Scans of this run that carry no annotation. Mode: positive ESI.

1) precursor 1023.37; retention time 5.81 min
Mz:457.18 rel:3
Mz:523.17 rel:100
Mz:524.18 rel:28
Mz:525.18 rel:12
Mz:541.18 rel:4
Mz:1023.36 rel:5

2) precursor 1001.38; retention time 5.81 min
Mz:171.08 rel:4
Mz:205.07 rel:10
Mz:265.16 rel:10
Mz:275.14 rel:14
Mz:293.15 rel:23
Mz:294.16 rel:9
Mz:295.15 rel:11
Mz:313.16 rel:25
Mz:314.16 rel:5
Mz:333.17 rel:4
Mz:359.15 rel:6
Mz:361.14 rel:6
Mz:389.14 rel:4
Mz:481.19 rel:11
Mz:482.19 rel:5
Mz:501.19 rel:100
Mz:502.20 rel:33
Mz:503.19 rel:9

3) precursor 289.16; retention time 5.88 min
Mz:79.51 rel:6
Mz:128.96 rel:5
Mz:131.03 rel:6
Mz:136.93 rel:5
Mz:137.01 rel:5
Mz:171.08 rel:5
Mz:175.99 rel:5
Mz:177.03 rel:10
Mz:207.90 rel:5
Mz:233.09 rel:38
Mz:250.97 rel:6
Mz:251.11 rel:5
Mz:253.11 rel:5
Mz:259.84 rel:6
Mz:278.41 rel:5
Mz:287.13 rel:6
Mz:287.18 rel:6
Mz:289.16 rel:100

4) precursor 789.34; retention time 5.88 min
Mz:107.97 rel:5
Mz:221.56 rel:5
Mz:226.95 rel:6
Mz:233.09 rel:11
Mz:234.10 rel:5
Mz:289.08 rel:6
Mz:289.15 rel:100
Mz:289.41 rel:5
Mz:290.16 rel:35
Mz:292.13 rel:6
Mz:294.21 rel:5
Mz:307.16 rel:20
Mz:400.92 rel:5
Mz:447.90 rel:6
Mz:523.17 rel:11
Mz:611.26 rel:5
Mz:655.72 rel:5
Mz:789.33 rel:8

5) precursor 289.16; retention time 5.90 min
Mz:113.02 rel:4
Mz:170.44 rel:4
Mz:172.05 rel:3
Mz:174.14 rel:4
Mz:177.03 rel:5
Mz:183.07 rel:3
Mz:231.91 rel:3
Mz:233.09 rel:23
Mz:234.10 rel:4
Mz:251.11 rel:4
Mz:261.89 rel:3
Mz:277.81 rel:3
Mz:289.07 rel:3
Mz:289.15 rel:100
Mz:289.22 rel:4
Mz:289.24 rel:4
Mz:289.27 rel:3

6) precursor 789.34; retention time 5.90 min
Mz:135.00 rel:6
Mz:195.03 rel:5
Mz:233.09 rel:7
Mz:243.16 rel:6
Mz:254.14 rel:6
Mz:288.65 rel:5
Mz:289.15 rel:100
Mz:290.15 rel:19
Mz:290.19 rel:5
Mz:307.17 rel:10
Mz:356.90 rel:7
Mz:482.12 rel:5
Mz:520.82 rel:5
Mz:523.18 rel:11
Mz:527.34 rel:7
Mz:560.21 rel:5
Mz:700.76 rel:7
Mz:743.69 rel:6

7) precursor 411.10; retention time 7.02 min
Mz:158.96 rel:4
Mz:177.63 rel:4
Mz:192.94 rel:4
Mz:230.93 rel:4
Mz:238.87 rel:3
Mz:258.14 rel:3
Mz:294.17 rel:4
Mz:301.14 rel:11
Mz:327.89 rel:3
Mz:353.15 rel:3
Mz:369.52 rel:3
Mz:371.15 rel:4
Mz:372.16 rel:3
Mz:409.30 rel:3
Mz:411.09 rel:100
Mz:411.29 rel:2

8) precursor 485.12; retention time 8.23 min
Mz:216.93 rel:2
Mz:221.13 rel:3
Mz:231.91 rel:3
Mz:369.96 rel:3
Mz:370.80 rel:3
Mz:407.17 rel:3
Mz:408.81 rel:3
Mz:422.88 rel:4
Mz:480.28 rel:3
Mz:482.31 rel:3
Mz:483.29 rel:4
Mz:483.37 rel:2
Mz:485.11 rel:100

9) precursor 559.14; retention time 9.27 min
Mz:225.04 rel:3
Mz:226.96 rel:3
Mz:301.21 rel:4
Mz:306.81 rel:2
Mz:310.17 rel:3
Mz:331.86 rel:2
Mz:353.03 rel:3
Mz:371.16 rel:2
Mz:415.19 rel:3
Mz:449.35 rel:3
Mz:511.24 rel:3
Mz:525.32 rel:3
Mz:545.81 rel:3
Mz:555.41 rel:2
Mz:555.85 rel:3
Mz:559.13 rel:100
Mz:559.38 rel:6
Mz:559.52 rel:3

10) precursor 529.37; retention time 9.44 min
Mz:107.06 rel:9
Mz:135.05 rel:8
Mz:175.95 rel:9
Mz:226.95 rel:10
Mz:228.16 rel:9
Mz:243.85 rel:9
Mz:245.12 rel:9
Mz:390.87 rel:9
Mz:395.23 rel:9
Mz:397.90 rel:9
Mz:406.75 rel:9
Mz:418.13 rel:10
Mz:449.77 rel:9
Mz:463.20 rel:6
Mz:464.20 rel:9
Mz:526.83 rel:10
Mz:527.32 rel:13
Mz:529.37 rel:100

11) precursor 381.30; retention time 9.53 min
Mz:147.94 rel:6
Mz:243.94 rel:5
Mz:256.71 rel:6
Mz:289.03 rel:6
Mz:301.24 rel:8
Mz:348.10 rel:5
Mz:381.30 rel:100
Mz:381.36 rel:7

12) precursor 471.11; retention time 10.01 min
Mz:116.05 rel:17
Mz:117.06 rel:3
Mz:128.14 rel:4
Mz:172.12 rel:20
Mz:173.12 rel:3
Mz:194.94 rel:3
Mz:200.95 rel:4
Mz:204.09 rel:3
Mz:213.11 rel:3
Mz:265.22 rel:3
Mz:268.02 rel:4
Mz:284.03 rel:3
Mz:286.03 rel:5
Mz:307.69 rel:3
Mz:447.19 rel:3
Mz:457.97 rel:3
Mz:470.97 rel:3
Mz:471.10 rel:100

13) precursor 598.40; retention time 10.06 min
Mz:158.96 rel:14
Mz:175.96 rel:7
Mz:197.02 rel:6
Mz:226.96 rel:17
Mz:237.11 rel:8
Mz:263.13 rel:8
Mz:362.93 rel:10
Mz:430.91 rel:9
Mz:563.38 rel:8
Mz:566.90 rel:11
Mz:567.90 rel:7
Mz:587.41 rel:6
Mz:587.94 rel:7
Mz:595.38 rel:8
Mz:595.92 rel:10
Mz:596.43 rel:7
Mz:598.27 rel:8
Mz:598.40 rel:100

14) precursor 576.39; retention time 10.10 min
Mz:174.94 rel:7
Mz:186.12 rel:9
Mz:226.95 rel:19
Mz:288.97 rel:9
Mz:294.94 rel:8
Mz:330.89 rel:7
Mz:385.17 rel:6
Mz:442.86 rel:11
Mz:447.90 rel:7
Mz:477.18 rel:8
Mz:540.32 rel:7
Mz:540.84 rel:7
Mz:565.90 rel:8
Mz:573.40 rel:14
Mz:573.90 rel:10
Mz:574.41 rel:11
Mz:576.17 rel:7
Mz:576.38 rel:100

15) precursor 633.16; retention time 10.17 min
Mz:158.96 rel:5
Mz:211.08 rel:3
Mz:226.95 rel:26
Mz:232.92 rel:4
Mz:264.14 rel:3
Mz:291.09 rel:3
Mz:362.93 rel:18
Mz:363.93 rel:5
Mz:430.92 rel:15
Mz:447.90 rel:4
Mz:498.89 rel:6
Mz:499.93 rel:4
Mz:566.90 rel:4
Mz:597.28 rel:3
Mz:629.54 rel:4
Mz:631.43 rel:5
Mz:633.15 rel:100
Mz:633.42 rel:7

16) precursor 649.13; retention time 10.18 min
Mz:132.99 rel:9
Mz:226.95 rel:7
Mz:321.86 rel:11
Mz:362.93 rel:13
Mz:364.43 rel:8
Mz:378.90 rel:7
Mz:430.90 rel:7
Mz:430.94 rel:6
Mz:447.91 rel:6
Mz:465.21 rel:7
Mz:470.78 rel:7
Mz:511.93 rel:9
Mz:647.43 rel:12
Mz:649.12 rel:100
Mz:649.21 rel:8
Mz:649.44 rel:7

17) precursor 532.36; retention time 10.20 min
Mz:166.59 rel:10
Mz:226.96 rel:16
Mz:264.12 rel:8
Mz:284.34 rel:8
Mz:298.68 rel:7
Mz:298.92 rel:8
Mz:329.24 rel:11
Mz:362.92 rel:10
Mz:395.24 rel:10
Mz:395.72 rel:8
Mz:465.21 rel:11
Mz:466.21 rel:14
Mz:482.75 rel:7
Mz:502.00 rel:10
Mz:521.37 rel:13
Mz:529.37 rel:13
Mz:530.39 rel:12
Mz:532.36 rel:100

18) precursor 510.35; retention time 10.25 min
Mz:210.62 rel:6
Mz:226.95 rel:6
Mz:238.14 rel:5
Mz:307.11 rel:5
Mz:362.94 rel:5
Mz:373.71 rel:6
Mz:441.33 rel:5
Mz:442.86 rel:5
Mz:489.93 rel:6
Mz:499.83 rel:6
Mz:500.34 rel:6
Mz:507.34 rel:6
Mz:507.42 rel:5
Mz:507.84 rel:5
Mz:507.91 rel:6
Mz:510.07 rel:6
Mz:510.34 rel:100
Mz:510.60 rel:4

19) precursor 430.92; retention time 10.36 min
Mz:87.14 rel:6
Mz:122.06 rel:8
Mz:153.07 rel:6
Mz:158.96 rel:7
Mz:172.13 rel:8
Mz:207.95 rel:6
Mz:219.13 rel:6
Mz:226.95 rel:100
Mz:226.98 rel:6
Mz:247.93 rel:6
Mz:267.96 rel:7
Mz:294.94 rel:6
Mz:362.92 rel:6
Mz:392.31 rel:6
Mz:427.31 rel:11
Mz:428.31 rel:9
Mz:428.72 rel:6
Mz:429.18 rel:10

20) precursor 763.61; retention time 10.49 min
Mz:158.97 rel:8
Mz:216.92 rel:10
Mz:218.92 rel:7
Mz:225.13 rel:8
Mz:226.95 rel:11
Mz:227.95 rel:6
Mz:282.18 rel:7
Mz:362.93 rel:6
Mz:393.30 rel:100
Mz:394.30 rel:23
Mz:395.30 rel:9
Mz:430.92 rel:11
Mz:431.17 rel:7
Mz:498.90 rel:7
Mz:556.85 rel:7
Mz:557.77 rel:7
Mz:725.77 rel:6
Mz:763.52 rel:10

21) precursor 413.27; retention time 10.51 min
Mz:147.12 rel:8
Mz:184.89 rel:7
Mz:189.01 rel:9
Mz:191.12 rel:9
Mz:256.79 rel:8
Mz:279.98 rel:7
Mz:301.14 rel:21
Mz:343.89 rel:7
Mz:345.24 rel:7
Mz:371.18 rel:5
Mz:411.22 rel:7
Mz:411.31 rel:26
Mz:413.20 rel:7
Mz:413.27 rel:100

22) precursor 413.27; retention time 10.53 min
Mz:140.00 rel:6
Mz:198.10 rel:6
Mz:206.93 rel:7
Mz:249.10 rel:7
Mz:271.16 rel:6
Mz:277.14 rel:6
Mz:301.14 rel:8
Mz:301.26 rel:6
Mz:369.69 rel:7
Mz:371.16 rel:10
Mz:411.14 rel:9
Mz:411.22 rel:4
Mz:411.29 rel:7
Mz:413.22 rel:7
Mz:413.27 rel:100
Mz:413.39 rel:7
Mz:413.43 rel:7

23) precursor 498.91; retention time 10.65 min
Mz:150.37 rel:8
Mz:158.97 rel:19
Mz:188.10 rel:8
Mz:225.84 rel:7
Mz:226.95 rel:100
Mz:227.98 rel:7
Mz:230.93 rel:6
Mz:244.88 rel:6
Mz:294.93 rel:12
Mz:362.93 rel:11
Mz:388.86 rel:7
Mz:430.91 rel:6
Mz:433.04 rel:7
Mz:434.30 rel:7
Mz:455.13 rel:6
Mz:496.82 rel:8
Mz:497.39 rel:8
Mz:499.29 rel:6

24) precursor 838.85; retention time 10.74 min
Mz:158.96 rel:12
Mz:226.95 rel:100
Mz:243.37 rel:9
Mz:294.94 rel:13
Mz:362.93 rel:36
Mz:430.91 rel:30
Mz:498.90 rel:24
Mz:526.36 rel:8
Mz:566.89 rel:27
Mz:568.91 rel:7
Mz:634.88 rel:30
Mz:666.83 rel:7
Mz:702.87 rel:35
Mz:749.82 rel:7
Mz:767.31 rel:7
Mz:770.85 rel:16
Mz:799.79 rel:8
Mz:838.85 rel:10

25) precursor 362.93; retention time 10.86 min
Mz:59.53 rel:7
Mz:90.98 rel:11
Mz:106.44 rel:7
Mz:148.58 rel:7
Mz:156.99 rel:7
Mz:158.96 rel:84
Mz:159.36 rel:6
Mz:208.18 rel:6
Mz:211.13 rel:6
Mz:226.54 rel:6
Mz:226.95 rel:100
Mz:226.99 rel:6
Mz:227.95 rel:7
Mz:228.95 rel:6
Mz:235.13 rel:6
Mz:337.07 rel:6
Mz:361.23 rel:6
Mz:363.24 rel:7

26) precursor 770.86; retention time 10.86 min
Mz:158.96 rel:77
Mz:226.95 rel:100
Mz:227.95 rel:16
Mz:286.98 rel:8
Mz:361.22 rel:9
Mz:362.93 rel:34
Mz:422.03 rel:9
Mz:430.92 rel:32
Mz:498.90 rel:60
Mz:500.91 rel:8
Mz:501.48 rel:10
Mz:566.89 rel:36
Mz:566.95 rel:9
Mz:634.88 rel:15
Mz:636.88 rel:12
Mz:702.86 rel:13
Mz:702.94 rel:8
Mz:769.12 rel:8

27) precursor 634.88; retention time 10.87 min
Mz:71.94 rel:9
Mz:92.26 rel:9
Mz:158.97 rel:40
Mz:158.99 rel:9
Mz:159.97 rel:10
Mz:175.97 rel:13
Mz:226.95 rel:92
Mz:228.97 rel:9
Mz:294.93 rel:9
Mz:295.95 rel:8
Mz:343.30 rel:8
Mz:362.67 rel:10
Mz:362.93 rel:100
Mz:430.92 rel:46
Mz:498.91 rel:13
Mz:566.88 rel:11
Mz:631.46 rel:9
Mz:634.89 rel:16

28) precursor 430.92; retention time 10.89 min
Mz:47.15 rel:4
Mz:51.58 rel:5
Mz:85.77 rel:4
Mz:97.01 rel:4
Mz:142.40 rel:4
Mz:158.96 rel:13
Mz:226.86 rel:5
Mz:226.95 rel:100
Mz:227.96 rel:4
Mz:294.94 rel:6
Mz:318.87 rel:4
Mz:354.10 rel:4
Mz:362.92 rel:5
Mz:388.37 rel:4
Mz:415.25 rel:4
Mz:429.19 rel:6
Mz:429.25 rel:4
Mz:429.32 rel:6

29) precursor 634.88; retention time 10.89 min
Mz:71.09 rel:9
Mz:90.97 rel:8
Mz:158.90 rel:10
Mz:158.96 rel:42
Mz:162.94 rel:8
Mz:226.95 rel:100
Mz:230.92 rel:7
Mz:298.93 rel:10
Mz:362.93 rel:55
Mz:363.93 rel:13
Mz:364.93 rel:9
Mz:430.91 rel:48
Mz:432.93 rel:9
Mz:498.90 rel:18
Mz:566.88 rel:9
Mz:600.92 rel:8
Mz:631.44 rel:8
Mz:632.45 rel:9

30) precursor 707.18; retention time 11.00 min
Mz:226.95 rel:23
Mz:227.95 rel:5
Mz:228.96 rel:4
Mz:242.93 rel:7
Mz:362.93 rel:5
Mz:430.91 rel:10
Mz:432.91 rel:4
Mz:500.88 rel:5
Mz:500.94 rel:4
Mz:515.89 rel:5
Mz:551.70 rel:4
Mz:566.89 rel:5
Mz:652.88 rel:4
Mz:675.43 rel:4
Mz:695.21 rel:4
Mz:702.86 rel:6
Mz:704.76 rel:4
Mz:707.17 rel:100

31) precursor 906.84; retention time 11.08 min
Mz:72.31 rel:7
Mz:158.96 rel:12
Mz:218.92 rel:7
Mz:226.95 rel:100
Mz:242.93 rel:7
Mz:243.94 rel:12
Mz:294.93 rel:10
Mz:362.93 rel:28
Mz:430.91 rel:37
Mz:498.90 rel:11
Mz:566.89 rel:15
Mz:577.47 rel:7
Mz:634.88 rel:46
Mz:702.86 rel:31
Mz:770.85 rel:29
Mz:842.39 rel:7
Mz:906.58 rel:8
Mz:906.82 rel:10

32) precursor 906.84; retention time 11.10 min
Mz:58.53 rel:6
Mz:86.09 rel:5
Mz:226.95 rel:100
Mz:227.95 rel:9
Mz:294.94 rel:7
Mz:362.93 rel:25
Mz:430.92 rel:13
Mz:431.92 rel:9
Mz:498.90 rel:13
Mz:566.88 rel:15
Mz:607.16 rel:6
Mz:634.87 rel:23
Mz:702.87 rel:12
Mz:770.85 rel:15
Mz:771.85 rel:7
Mz:838.84 rel:10
Mz:899.85 rel:6
Mz:904.57 rel:5

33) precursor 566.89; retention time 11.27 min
Mz:90.98 rel:7
Mz:99.23 rel:7
Mz:128.33 rel:6
Mz:158.96 rel:46
Mz:159.97 rel:7
Mz:226.95 rel:100
Mz:227.95 rel:8
Mz:294.94 rel:27
Mz:295.94 rel:12
Mz:362.93 rel:78
Mz:363.93 rel:12
Mz:430.91 rel:55
Mz:431.92 rel:7
Mz:432.95 rel:6
Mz:497.40 rel:8
Mz:498.91 rel:15
Mz:533.30 rel:6
Mz:566.89 rel:9

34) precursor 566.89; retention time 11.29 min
Mz:128.96 rel:7
Mz:144.54 rel:9
Mz:158.92 rel:6
Mz:158.97 rel:37
Mz:226.95 rel:100
Mz:227.95 rel:6
Mz:294.94 rel:28
Mz:305.18 rel:7
Mz:362.93 rel:31
Mz:363.93 rel:9
Mz:364.94 rel:5
Mz:430.92 rel:42
Mz:431.90 rel:5
Mz:437.19 rel:7
Mz:456.31 rel:6
Mz:497.38 rel:6
Mz:498.90 rel:5
Mz:564.37 rel:9

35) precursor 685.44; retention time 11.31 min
Mz:144.07 rel:6
Mz:158.96 rel:6
Mz:168.12 rel:5
Mz:226.95 rel:13
Mz:287.97 rel:5
Mz:289.21 rel:5
Mz:294.93 rel:5
Mz:429.97 rel:6
Mz:430.92 rel:5
Mz:474.96 rel:6
Mz:498.90 rel:5
Mz:619.52 rel:6
Mz:620.41 rel:5
Mz:645.75 rel:6
Mz:663.76 rel:5
Mz:669.74 rel:6
Mz:683.35 rel:5
Mz:685.43 rel:100

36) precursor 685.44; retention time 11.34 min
Mz:147.11 rel:2
Mz:211.10 rel:3
Mz:226.95 rel:10
Mz:235.13 rel:3
Mz:261.14 rel:3
Mz:270.97 rel:4
Mz:336.95 rel:2
Mz:342.87 rel:3
Mz:389.78 rel:3
Mz:394.86 rel:2
Mz:419.61 rel:2
Mz:587.02 rel:3
Mz:617.99 rel:3
Mz:650.43 rel:3
Mz:671.44 rel:3
Mz:683.44 rel:4
Mz:685.44 rel:100
Mz:685.74 rel:4

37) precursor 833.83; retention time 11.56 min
Mz:158.96 rel:16
Mz:216.93 rel:10
Mz:226.95 rel:100
Mz:294.95 rel:9
Mz:346.92 rel:9
Mz:353.90 rel:9
Mz:355.92 rel:11
Mz:358.96 rel:9
Mz:362.93 rel:52
Mz:425.09 rel:9
Mz:430.91 rel:44
Mz:498.89 rel:11
Mz:542.91 rel:10
Mz:566.90 rel:24
Mz:634.87 rel:11
Mz:698.88 rel:9
Mz:702.86 rel:43
Mz:770.86 rel:24

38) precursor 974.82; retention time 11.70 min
Mz:158.96 rel:17
Mz:226.95 rel:100
Mz:227.95 rel:8
Mz:294.94 rel:34
Mz:308.31 rel:9
Mz:362.92 rel:36
Mz:430.91 rel:27
Mz:465.31 rel:9
Mz:498.90 rel:16
Mz:566.89 rel:15
Mz:643.47 rel:8
Mz:702.86 rel:32
Mz:770.86 rel:37
Mz:804.83 rel:8
Mz:810.64 rel:8
Mz:839.33 rel:9
Mz:906.83 rel:10
Mz:974.82 rel:11

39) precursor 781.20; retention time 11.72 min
Mz:158.96 rel:12
Mz:226.95 rel:17
Mz:246.93 rel:8
Mz:362.93 rel:13
Mz:378.91 rel:11
Mz:379.92 rel:12
Mz:430.91 rel:10
Mz:431.96 rel:7
Mz:566.89 rel:10
Mz:598.87 rel:6
Mz:620.18 rel:6
Mz:644.30 rel:6
Mz:709.90 rel:6
Mz:741.07 rel:8
Mz:768.09 rel:7
Mz:779.52 rel:11
Mz:781.19 rel:100
Mz:781.41 rel:6

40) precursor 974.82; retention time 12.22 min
Mz:158.96 rel:14
Mz:226.95 rel:100
Mz:294.94 rel:11
Mz:362.92 rel:51
Mz:430.91 rel:41
Mz:498.91 rel:18
Mz:515.88 rel:12
Mz:566.89 rel:13
Mz:634.87 rel:29
Mz:702.86 rel:50
Mz:770.85 rel:33
Mz:771.87 rel:15
Mz:838.84 rel:33
Mz:839.82 rel:14
Mz:872.81 rel:10
Mz:906.82 rel:22
Mz:907.84 rel:11
Mz:974.80 rel:15

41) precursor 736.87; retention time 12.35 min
Mz:153.05 rel:7
Mz:158.96 rel:13
Mz:226.95 rel:100
Mz:228.96 rel:9
Mz:242.93 rel:7
Mz:294.94 rel:26
Mz:362.93 rel:25
Mz:379.92 rel:8
Mz:430.92 rel:32
Mz:468.95 rel:7
Mz:505.88 rel:8
Mz:566.89 rel:8
Mz:567.90 rel:7
Mz:594.14 rel:7
Mz:634.88 rel:15
Mz:665.56 rel:7
Mz:736.50 rel:11
Mz:736.58 rel:9

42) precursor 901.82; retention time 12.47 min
Mz:62.40 rel:11
Mz:158.96 rel:23
Mz:226.95 rel:100
Mz:294.94 rel:14
Mz:362.93 rel:50
Mz:422.87 rel:9
Mz:430.92 rel:33
Mz:431.91 rel:11
Mz:498.92 rel:15
Mz:634.88 rel:15
Mz:681.83 rel:9
Mz:702.86 rel:16
Mz:736.00 rel:11
Mz:770.86 rel:24
Mz:799.83 rel:10
Mz:838.83 rel:15
Mz:854.86 rel:10
Mz:868.30 rel:10

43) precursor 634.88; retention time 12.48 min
Mz:69.13 rel:8
Mz:90.98 rel:7
Mz:158.96 rel:39
Mz:202.40 rel:8
Mz:226.95 rel:100
Mz:227.96 rel:10
Mz:357.14 rel:7
Mz:362.93 rel:89
Mz:363.93 rel:9
Mz:430.91 rel:72
Mz:432.91 rel:10
Mz:463.27 rel:8
Mz:469.22 rel:6
Mz:474.47 rel:6
Mz:498.90 rel:25
Mz:504.97 rel:6
Mz:566.88 rel:10
Mz:634.86 rel:10

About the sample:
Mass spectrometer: maXis
Study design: A reference library of FDA-approved and NIH clinical collection drugs dissolved in DMSO was analysed by LC-MS/MS to build spectral library entries. Each run holds pooled compounds from plate wells, so there is no biological comparison.
Preparation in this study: Compounds in DMSO at 10 mM, pooled from plate wells, analysed by LC-MS/MS on a maXis qTOF.
Source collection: NIH clinical collection plate
Extract: DMSO
Material: pooled drug library compounds in DMSO
Run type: standard
Data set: FDA(Selleckchemicals) NIHcollectionIandII
